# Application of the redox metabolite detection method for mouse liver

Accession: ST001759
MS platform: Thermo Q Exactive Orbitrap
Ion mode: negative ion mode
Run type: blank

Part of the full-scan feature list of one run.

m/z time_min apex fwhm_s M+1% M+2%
166.054 6.19 3.3e5 65 - -
112.986 6.24 2.0e6 74 2 -
265.148 6.24 1.3e6 3 11 5
115.076 6.24 4.6e5 17 - -
524.975 6.24 3.4e5 3 12 -
514.284 6.24 3.3e5 3 30 -
84.991 6.24 2.9e5 6 - -
424.982 6.24 2.2e5 3 - -
394.965 6.24 2.2e5 3 - -
115.040 6.24 2.1e5 228 - -
496.274 6.24 1.3e5 3 - -
624.971 6.24 1.2e5 3 - -
94.981 6.27 3.4e6 24 - -
121.030 6.27 5.6e5 23 - -
100.986 6.27 2.3e5 50 - -
116.929 6.29 3.7e5 72 - -
133.087 6.32 1.6e5 366 - -
514.285 6.34 1.6e5 5 - -
524.975 6.34 1.5e5 4 - -
624.972 6.34 1.2e5 3 - -
135.971 6.37 7.9e5 178 - -
91.022 6.37 7.7e5 15 - -
121.030 6.37 5.6e5 6 - -
89.024 6.39 4.2e5 20 - -
394.966 6.44 2.4e5 6 12 7
95.980 6.44 1.9e5 289 - -
96.978 6.44 1.2e5 8 - -
394.966 6.57 2.1e5 6 - -
121.030 6.59 5.4e5 12 - -
94.981 6.67 3.0e6 5 - -
96.977 6.69 1.1e5 5 - -
94.981 6.79 3.1e6 11 - -
115.076 6.79 4.7e5 12 - -
394.965 6.81 3.7e5 4 17 8
112.986 6.82 1.7e6 12 - -
89.024 6.82 4.1e5 6 - -
514.284 6.82 1.8e5 3 34 -
524.975 6.82 1.1e5 5 18 -
624.971 6.82 1.1e5 5 16 -
90.971 6.84 1.9e5 77 - -
